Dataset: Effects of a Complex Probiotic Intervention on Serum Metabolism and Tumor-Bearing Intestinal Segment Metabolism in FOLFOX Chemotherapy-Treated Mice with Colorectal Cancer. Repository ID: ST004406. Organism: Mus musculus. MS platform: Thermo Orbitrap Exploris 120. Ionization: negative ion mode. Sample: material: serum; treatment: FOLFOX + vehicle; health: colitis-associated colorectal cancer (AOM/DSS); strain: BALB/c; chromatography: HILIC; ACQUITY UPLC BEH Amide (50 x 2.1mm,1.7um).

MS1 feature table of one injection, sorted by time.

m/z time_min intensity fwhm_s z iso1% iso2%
103.003 2.92 3.2e5 5 - - -
226.082 2.92 3.1e5 12 - - -
116.035 2.92 2.9e5 3 - - -
558.984 2.92 2.7e5 3 - - -
417.998 2.92 2.6e5 3 - - -
425.108 2.92 2.4e5 6 - - -
105.019 2.92 2.4e5 5 - - -
364.090 2.92 2.3e5 7 - - -
433.972 2.92 2.3e5 3 - - -
147.029 2.92 1.9e5 11 - - -
202.071 2.92 1.9e5 4 - - -
389.289 2.92 1.6e5 74 - - -
242.067 2.92 1.6e5 3 - - -
122.975 2.92 1.5e5 13 - - -
185.056 2.92 1.5e5 7 - - -
311.060 2.92 1.5e5 4 - - -
74.024 2.92 1.4e5 3 - - -
221.983 2.92 1.2e5 7 - - -
288.973 2.92 1.2e5 3 - - -
580.969 2.92 1.2e5 3 - - -
328.235 2.92 1.2e5 45 - - -
309.063 2.92 1.2e5 3 - - -
464.106 2.92 1.1e5 6 - - -
255.071 2.92 1.1e5 10 - - -
88.004 2.92 1.0e5 11 - - -
321.065 2.92 9.8e4 3 - - -
596.943 2.92 8.2e4 3 - - -
415.305 2.92 6.4e4 57 - - -
307.262 2.92 6.3e4 23 - - -
158.045 2.92 6.2e4 12 - - -
553.226 2.92 6.0e4 5 - - -
418.324 2.92 5.1e4 4 - - -
201.024 2.93 8.7e5 35 - - -
119.975 2.93 2.9e5 6 - - -
269.138 2.93 2.1e5 3 - - -
427.125 2.93 1.8e5 5 - - -
363.998 2.93 1.5e5 3 - - -
225.112 2.93 1.2e5 5 - - -
234.975 2.93 9.7e4 39 - - -
299.005 2.93 9.4e4 4 - - -
199.010 2.93 7.0e4 3 - - -
512.140 2.93 5.8e4 7 - - -
361.005 2.93 5.6e4 3 - - -
298.068 2.93 5.1e4 5 - - -
319.226 2.93 4.8e4 6 - - -
330.030 2.93 4.2e4 3 - - -
208.984 2.94 1.0e6 3 - - -
261.027 2.94 2.7e5 3 - - -
302.071 2.94 1.5e5 5 - - -
331.081 2.94 1.4e5 8 - - -
171.040 2.94 7.5e4 4 - - -
293.067 2.94 7.5e4 4 - - -
291.025 2.94 6.0e4 3 - - -
315.067 2.94 5.1e4 3 - - -
337.093 2.94 4.5e4 6 - - -
90.009 2.94 4.2e4 7 - - -
136.862 2.94 4.0e4 5 - - -
129.038 2.95 1.9e6 3 1 11 -
213.012 2.95 1.0e6 3 - - -
275.030 2.95 7.2e5 3 - - -
407.129 2.95 5.7e5 3 - - -
102.056 2.95 3.5e5 4 - - -
245.113 2.95 2.0e5 3 - - -
286.023 2.95 1.7e5 3 - - -
452.080 2.95 1.5e5 3 - - -
365.088 2.95 1.4e5 3 - - -
291.004 2.95 1.4e5 3 - - -
466.135 2.95 1.3e5 4 - - -
258.082 2.95 1.2e5 3 - - -
323.134 2.95 1.0e5 3 - - -
391.134 2.95 1.0e5 2 - - -
226.011 2.95 8.3e4 2 - - -
398.122 2.95 8.0e4 4 - - -
402.088 2.95 7.8e4 3 - - -
228.986 2.95 5.3e4 3 - - -
104.043 2.95 3.1e4 3 - - -
219.047 2.95 3.0e4 3 - - -
274.060 2.97 3.7e5 3 - - -
217.082 2.97 2.3e5 3 - - -
229.007 2.97 1.5e5 3 - - -
224.958 2.97 1.0e5 6 - - -
204.087 2.97 7.0e4 8 - - -
326.090 2.97 5.7e4 5 - - -
356.062 2.97 5.6e4 3 - - -
162.981 2.97 5.2e4 4 - - -
342.129 2.97 5.2e4 3 - - -
199.037 2.98 1.1e6 3 - - -
314.063 2.98 4.5e5 6 - - -
260.022 2.98 2.6e5 3 - - -
192.033 2.98 1.0e5 4 - - -
215.128 2.98 1.0e5 7 - - -
766.924 2.99 8.4e5 3 2 83 -
736.913 2.99 7.4e5 3 2 80 -
765.917 2.99 5.1e5 3 2 83 -
735.907 2.99 5.0e5 3 2 74 -
378.240 2.99 1.4e5 12 - - -
160.061 2.99 1.1e5 3 - - -
768.938 2.99 1.1e5 3 - - -
267.082 2.99 5.6e4 6 - - -
335.078 2.99 5.2e4 6 - - -
328.106 3.00 3.5e5 3 - - -
135.029 3.00 2.8e5 3 - - -
162.939 3.00 2.4e5 3 - - -
154.036 3.00 9.1e4 3 - - -
260.076 3.01 1.2e6 5 1 11 -
528.276 3.01 8.9e5 3 - - -
180.066 3.01 6.7e5 3 1 22 -
217.022 3.01 3.7e5 5 - - -
177.039 3.01 2.7e5 5 - - -
244.081 3.01 2.1e5 5 - - -
188.082 3.01 1.9e5 5 - - -
140.034 3.01 1.8e5 5 - - -
370.170 3.01 1.8e5 3 - - -
189.066 3.01 1.4e5 7 - - -
380.256 3.01 9.6e4 13 - - -
184.060 3.01 8.4e4 6 - - -
154.061 3.01 7.9e4 6 - - -
271.105 3.02 1.4e6 3 - - -
113.024 3.02 1.1e6 5 - - -
253.091 3.02 7.0e5 4 - - -
244.058 3.02 6.9e5 4 - - -
87.008 3.02 3.7e5 5 - - -
198.074 3.02 2.9e5 3 - - -
313.112 3.02 2.8e5 4 - - -
303.077 3.02 2.5e5 5 - - -
262.092 3.02 2.4e5 5 - - -
218.021 3.02 1.9e5 3 - - -
179.037 3.02 1.7e5 5 - - -
210.087 3.02 1.6e5 3 - - -
223.081 3.02 1.6e5 4 - - -
550.875 3.02 1.4e5 5 - - -
379.224 3.02 1.3e5 4 - - -
147.946 3.02 1.3e5 5 - - -
221.153 3.02 1.1e5 5 - - -
265.073 3.02 1.0e5 4 - - -
209.066 3.02 1.0e5 3 - - -
173.056 3.02 1.0e5 5 - - -
465.967 3.02 9.4e4 4 - - -
159.029 3.02 8.3e4 5 - - -
726.743 3.02 7.4e4 8 - - -
495.302 3.02 7.0e4 3 - - -
277.032 3.02 6.1e4 5 - - -
223.027 3.02 6.0e4 5 - - -
207.050 3.02 6.0e4 6 - - -
215.013 3.02 5.7e4 5 - - -
144.066 3.02 5.1e4 8 - - -
110.024 3.02 3.9e4 9 - - -
437.289 3.02 3.8e4 10 - - -
410.001 3.03 1.0e6 3 - - -
744.849 3.03 9.8e5 3 - - -
507.978 3.03 8.5e5 3 1 15 36
246.019 3.03 7.4e5 4 1 10 -
142.974 3.03 5.9e5 4 - - -
882.761 3.03 5.3e5 3 1 21 78
746.850 3.03 4.8e5 3 - - -
454.916 3.03 4.0e5 3 - - -
336.969 3.03 3.7e5 3 - - -
605.954 3.03 3.5e5 3 - - -
312.024 3.03 3.4e5 4 - - -
552.896 3.03 3.1e5 3 - - -
228.063 3.03 2.5e5 4 - - -
353.208 3.03 2.4e5 5 - - -
412.955 3.03 2.4e5 5 - - -
980.738 3.03 2.4e5 3 - - -
411.999 3.03 2.1e5 3 - - -
690.808 3.03 2.0e5 3 - - -
356.939 3.03 2.0e5 3 - - -
630.899 3.03 1.8e5 3 - - -
338.928 3.03 1.8e5 3 - - -
840.751 3.03 1.4e5 3 - - -
742.775 3.03 1.4e5 5 - - -
441.973 3.03 1.4e5 3 - - -
411.089 3.03 1.3e5 3 - - -
561.928 3.03 1.3e5 3 - - -
377.208 3.03 1.3e5 5 - - -
381.239 3.03 1.2e5 4 - - -
97.977 3.03 1.1e5 3 - - -
510.883 3.03 1.0e5 3 - - -
299.001 3.03 1.0e5 5 - - -
805.749 3.03 1.0e5 3 1 67 -
201.016 3.03 1.0e5 3 - - -
171.005 3.03 9.8e4 3 - - -
287.050 3.03 9.7e4 5 - - -
670.834 3.03 9.6e4 5 - - -
200.032 3.03 9.4e4 3 - - -
160.992 3.03 9.3e4 3 - - -
396.978 3.03 9.2e4 5 - - -
592.830 3.03 9.0e4 3 - - -
494.954 3.03 8.8e4 5 - - -
855.732 3.03 8.1e4 3 - - -
132.946 3.03 7.8e4 3 - - -
743.858 3.03 7.1e4 3 - - -
199.000 3.03 7.1e4 3 - - -
103.956 3.03 6.7e4 5 - - -
924.691 3.03 6.3e4 4 - - -
149.944 3.03 5.6e4 5 - - -
270.251 3.03 5.5e4 9 - - -
256.058 3.03 5.2e4 3 - - -
506.886 3.04 2.1e6 3 1 11 38
686.808 3.04 1.8e6 3 1 18 52
310.933 3.04 1.7e6 3 1 7 22
187.000 3.04 1.4e6 3 1 6 8
407.985 3.04 1.4e6 3 - - -
505.962 3.04 1.3e6 3 - - -
269.088 3.04 1.3e6 5 1 11 6
588.831 3.04 1.3e6 4 1 14 44
784.784 3.04 1.1e6 3 1 24 69
392.878 3.04 1.1e6 5 1 10 25
603.939 3.04 7.6e5 3 - - -
490.855 3.04 7.2e5 5 1 9 37
294.901 3.04 7.0e5 5 - - -
114.980 3.04 6.8e5 5 - - -
604.863 3.04 6.7e5 3 1 15 47
267.074 3.04 6.2e5 3 - - -
434.946 3.04 5.4e5 3 - - -
310.008 3.04 5.0e5 3 - - -
159.964 3.04 4.7e5 3 1 10 -
684.883 3.04 4.1e5 2 2 75 -
532.923 3.04 3.8e5 3 - - -
158.969 3.04 3.7e5 5 - - -
409.983 3.04 2.8e5 3 - - -
982.728 3.04 2.7e5 3 - - -
137.996 3.04 2.6e5 4 - - -
314.979 3.04 2.6e5 5 - - -
249.024 3.04 2.3e5 5 - - -
196.058 3.04 2.3e5 3 - - -
128.071 3.04 2.1e5 4 - - -
212.956 3.04 2.1e5 5 - - -
741.850 3.04 2.0e5 3 - - -
436.904 3.04 2.0e5 3 - - -
510.932 3.04 2.0e5 5 - - -
238.993 3.04 1.9e5 5 - - -
337.053 3.04 1.8e5 4 - - -
463.952 3.04 1.8e5 3 - - -
452.900 3.04 1.8e5 3 - - -
301.062 3.04 1.7e5 3 - - -
391.151 3.04 1.7e5 3 - - -
172.985 3.04 1.6e5 3 - - -
453.894 3.04 1.6e5 5 - - -
465.043 3.04 1.5e5 3 - - -
839.826 3.04 1.3e5 2 - - -
644.797 3.04 1.3e5 6 - - -
382.953 3.04 1.3e5 3 - - -
221.983 3.04 1.3e5 4 - - -
436.944 3.04 1.2e5 3 - - -
99.008 3.04 1.2e5 5 - - -
355.918 3.04 1.2e5 3 - - -
563.020 3.04 1.2e5 3 - - -
608.908 3.04 1.1e5 3 - - -
478.236 3.04 1.1e5 3 - - -
412.906 3.04 1.0e5 3 - - -
551.874 3.04 1.0e5 3 - - -
267.089 3.04 1.0e5 6 - - -
842.750 3.04 9.9e4 3 - - -
365.974 3.04 9.5e4 3 - - -
552.872 3.04 9.3e4 4 - - -
922.697 3.04 8.7e4 3 - - -
643.873 3.04 8.4e4 3 - - -
210.961 3.04 8.2e4 3 - - -
824.720 3.04 7.8e4 5 - - -
768.810 3.04 7.6e4 5 - - -
262.047 3.04 7.5e4 3 - - -
243.074 3.04 7.3e4 3 - - -
202.938 3.04 7.0e4 3 - - -
545.897 3.04 7.0e4 3 - - -
145.097 3.04 6.4e4 8 - - -
1082.694 3.04 6.2e4 3 - - -
1022.665 3.04 6.0e4 5 - - -
170.021 3.04 5.5e4 4 - - -
512.930 3.04 4.9e4 3 - - -
294.118 3.06 6.5e5 5 - - -
242.042 3.06 5.6e5 3 - - -
119.016 3.06 3.8e5 5 - - -
238.092 3.06 2.9e5 5 - - -
215.006 3.06 2.9e5 4 - - -
217.011 3.06 2.8e5 3 - - -
648.848 3.06 2.6e5 5 1 31 67
296.899 3.06 1.6e5 5 - - -
352.211 3.06 1.2e5 5 - - -
197.092 3.06 1.2e5 3 - - -
381.083 3.06 1.0e5 3 - - -
268.129 3.06 8.5e4 3 - - -
447.920 3.06 8.4e4 3 - - -
572.858 3.06 8.0e4 11 - - -
198.016 3.06 7.8e4 3 - - -
137.024 3.06 7.7e4 8 - - -
191.066 3.06 6.7e4 6 - - -
170.045 3.06 6.5e4 8 - - -
248.994 3.06 5.1e4 6 - - -
689.782 3.06 4.9e4 6 - - -
89.028 3.06 4.7e4 5 - - -
134.047 3.06 4.6e4 8 - - -
283.067 3.07 8.9e5 3 - - -
363.072 3.07 4.3e5 4 1 12 -
189.975 3.07 1.8e5 5 - - -
419.062 3.07 1.6e5 3 - - -
381.044 3.07 1.5e5 2 - - -
546.821 3.07 9.7e4 9 - - -
362.076 3.07 8.6e4 4 - - -
352.866 3.07 5.1e4 9 - - -
137.046 3.07 4.8e4 2 - - -
219.985 3.08 2.1e5 3 - - -
299.097 3.08 1.0e5 2 - - -
252.891 3.08 9.0e4 9 - - -
191.019 3.08 7.0e4 9 - - -
115.003 3.08 4.5e4 5 - - -
195.050 3.08 3.9e4 9 - - -
160.061 3.08 3.7e4 3 - - -
155.020 3.08 3.2e4 4 - - -
187.072 3.09 1.3e6 2 - - -
350.868 3.09 1.6e5 10 - - -
448.844 3.09 1.2e5 10 - - -
123.902 3.09 1.2e5 10 - - -
154.036 3.09 9.1e4 5 - - -
139.051 3.09 8.5e4 2 - - -
133.014 3.09 7.9e4 9 - - -
628.767 3.09 7.3e4 4 - - -
230.114 3.09 6.5e4 4 - - -
117.954 3.09 5.0e4 5 - - -
450.843 3.09 4.5e4 5 - - -
532.789 3.09 3.5e4 4 - - -
169.061 3.09 2.9e4 3 - - -
116.035 3.10 5.7e5 5 1 4 -
231.098 3.10 2.2e5 4 - - -
236.860 3.10 1.4e5 5 - - -
334.837 3.10 1.2e5 5 - - -
432.813 3.10 9.1e4 5 - - -
296.098 3.10 7.9e4 5 - - -
530.790 3.10 6.4e4 5 - - -
213.112 3.10 5.7e4 4 - - -
132.867 3.10 5.3e4 8 - - -
125.900 3.10 5.3e4 9 - - -
216.986 3.12 6.3e4 5 - - -
158.045 3.12 5.2e4 5 - - -
204.087 3.12 5.1e4 2 - - -
591.807 3.12 4.6e4 5 1 37 -
493.830 3.12 4.2e4 6 - - -
178.035 3.12 3.5e4 8 - - -
238.858 3.12 3.5e4 5 - - -
336.835 3.12 3.1e4 5 - - -
162.939 3.13 5.1e5 9 - - -
376.904 3.13 5.7e4 15 - - -
474.881 3.13 5.5e4 14 - - -
164.937 3.13 4.1e4 7 - - -
530.848 3.13 4.0e4 7 - - -
395.853 3.13 4.0e4 7 - - -
628.823 3.13 3.0e4 6 - - -
196.072 3.14 1.2e6 2 1 8 -
146.965 3.14 3.6e5 3 - - -
334.894 3.14 4.8e4 9 - - -
495.267 3.14 4.7e4 6 - - -
278.928 3.14 4.6e4 12 - - -
432.871 3.14 4.4e4 9 - - -
575.833 3.14 2.9e4 7 - - -
103.003 3.16 5.6e4 12 - - -
314.063 3.16 5.0e4 8 - - -
163.024 3.16 3.5e4 12 - - -
163.060 3.16 3.4e4 5 - - -
159.077 3.16 3.2e4 3 - - -
341.082 3.17 6.8e5 6 1 12 3
173.056 3.17 3.6e5 3 - - -
88.040 3.17 2.8e5 3 - - -
242.051 3.17 2.3e5 6 1 7 -
131.046 3.17 1.8e5 3 - - -
325.088 3.17 6.2e4 8 - - -
185.118 3.17 5.5e4 3 - - -
413.166 3.17 4.5e4 3 - - -
253.056 3.17 3.5e4 6 - - -
352.087 3.17 3.1e4 6 - - -
229.082 3.18 7.2e4 11 - - -
146.965 3.20 6.5e5 5 - - -
225.076 3.20 3.1e5 3 - - -
243.123 3.20 2.2e5 3 1 13 -
213.112 3.20 1.6e5 3 - - -
102.056 3.20 1.5e5 4 - - -
245.138 3.21 4.5e4 3 - - -
458.908 3.21 3.1e4 8 - - -
199.097 3.22 3.2e5 3 1 13 -
241.107 3.22 8.8e4 3 - - -
307.083 3.22 7.6e4 4 - - -
201.112 3.23 1.6e5 5 1 10 -
254.014 3.25 3.7e4 7 - - -
171.065 3.26 1.9e5 2 - - -
419.062 3.27 3.1e5 2 - - -
647.969 3.28 1.5e6 2 - - -
450.978 3.28 9.4e5 3 - - -
368.975 3.28 3.5e5 2 - - -
116.071 3.28 3.5e5 15 - - -
171.027 3.29 1.4e6 8 - - -
417.035 3.29 6.2e5 5 - - -
337.234 3.29 5.3e5 7 - - -
463.010 3.29 3.6e5 3 - - -
1079.488 3.30 2.1e6 5 - - -
673.024 3.30 1.6e6 7 1 26 -
373.009 3.30 1.5e6 7 - - -
567.003 3.30 9.8e5 6 - - -
701.019 3.30 9.5e5 5 - - -
485.001 3.30 8.6e5 7 - - -
649.006 3.30 7.7e5 6 - - -
731.010 3.30 7.1e5 5 - - -
